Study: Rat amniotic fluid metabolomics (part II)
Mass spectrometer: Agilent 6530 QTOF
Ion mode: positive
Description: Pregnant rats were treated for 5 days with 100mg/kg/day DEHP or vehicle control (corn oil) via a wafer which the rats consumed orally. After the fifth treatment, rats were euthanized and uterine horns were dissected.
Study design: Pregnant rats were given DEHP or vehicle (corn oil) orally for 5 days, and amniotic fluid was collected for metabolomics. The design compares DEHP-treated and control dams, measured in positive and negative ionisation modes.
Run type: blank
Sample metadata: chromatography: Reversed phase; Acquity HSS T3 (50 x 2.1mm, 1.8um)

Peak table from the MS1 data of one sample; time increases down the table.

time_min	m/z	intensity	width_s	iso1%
22.13	599.438	5.1e3	3	-
22.13	764.970	5.0e3	2	66
22.13	522.799	4.7e3	2	-
22.14	580.292	2.6e4	4	33
22.14	276.634	2.0e4	4	28
22.14	240.100	1.7e4	4	-
22.14	297.149	1.6e4	4	31
22.14	570.349	1.3e4	6	41
22.14	269.644	8.9e3	4	27
22.14	534.299	8.8e3	4	-
22.14	538.300	7.9e3	4	-
22.14	275.635	7.6e3	4	29
22.14	549.806	6.1e3	3	-
22.14	295.197	5.8e3	3	-
22.14	768.970	5.2e3	2	-
22.14	665.441	4.8e3	3	69
22.14	598.265	4.8e3	3	-
22.14	275.134	4.5e3	4	-
22.14	356.526	3.7e3	4	79
22.15	454.293	1.4e4	3	30
22.15	417.779	1.2e4	3	59
22.15	333.240	7.5e3	5	26
22.15	592.327	5.5e3	6	-
22.15	533.811	3.9e3	5	-
22.15	476.279	3.8e3	3	-
22.16	273.648	1.6e4	5	30
22.16	507.331	1.5e4	2	-
22.16	283.263	1.1e4	5	28
22.16	309.624	8.3e3	6	-
22.16	463.314	8.2e3	3	-
22.16	280.653	7.8e3	5	-
22.16	429.778	5.6e3	4	-
22.16	246.625	5.5e3	3	-
22.16	283.635	4.4e3	4	-
22.17	323.255	2.8e4	4	24
22.17	339.222	8.2e3	4	-
22.17	576.283	4.7e3	3	-
22.17	480.338	4.2e3	5	-
22.17	321.625	3.7e3	4	-
22.18	461.324	9.4e3	5	-
22.18	403.248	6.1e3	2	-
22.18	301.640	5.5e3	4	40
22.18	293.656	3.9e3	3	-
22.18	127.980	3.8e3	7	-
22.18	551.353	1.5e4	3	-
22.18	116.986	1.1e4	5	-
22.18	385.292	4.7e3	7	-
22.18	158.998	4.3e3	5	-
22.18	206.631	4.3e3	4	-
22.19	167.013	2.4e4	5	-
22.19	99.969	1.7e4	6	-
22.19	309.236	1.2e4	2	-
22.19	409.261	8.1e3	3	-
22.19	463.329	7.9e3	3	-
22.19	142.991	5.9e3	6	-
22.19	297.242	5.8e3	3	-
22.19	110.008	4.9e3	6	-
22.19	371.256	3.9e3	3	-
22.19	271.639	3.7e3	2	-
22.20	357.240	2.2e4	3	24
22.20	145.955	1.8e4	6	-
22.20	381.241	1.8e4	2	-
22.20	305.245	1.7e4	4	25
22.20	140.995	1.5e4	6	-
22.20	595.382	1.3e4	4	46
22.20	505.346	1.3e4	4	-
22.20	311.251	1.1e4	4	-
22.20	141.960	1.1e4	6	-
22.20	485.324	1.0e4	4	33
22.20	427.249	1.0e4	2	-
22.20	487.337	1.0e4	4	44
22.20	504.316	8.1e3	5	-
22.20	129.979	6.9e3	6	-
22.20	168.983	6.6e3	6	-
22.20	459.309	6.5e3	3	-
22.20	375.253	6.3e3	4	-
22.20	101.965	6.1e3	6	-
22.20	158.012	5.6e3	5	-
22.20	479.328	5.2e3	3	-
22.20	335.254	5.0e3	4	-
22.20	529.346	4.6e3	2	-
22.20	182.981	3.7e3	5	-
22.21	639.408	1.3e4	4	38
22.21	503.326	1.1e4	5	-
22.21	355.281	8.2e3	2	-
22.21	387.252	8.1e3	3	-
22.21	389.267	5.5e3	3	-
22.22	580.293	2.8e4	3	-
22.22	592.337	1.6e4	2	35
22.22	304.655	1.3e4	3	-
22.22	683.434	1.1e4	3	47
22.22	269.645	1.0e4	3	-
22.22	727.459	8.8e3	3	40
22.22	275.637	7.6e3	3	-
22.22	416.773	5.4e3	2	60
22.22	586.310	5.0e3	6	-
22.22	508.824	3.8e3	2	-
22.23	765.985	2.0e4	2	76
22.23	526.301	2.0e4	2	54
22.23	599.439	1.8e4	2	-
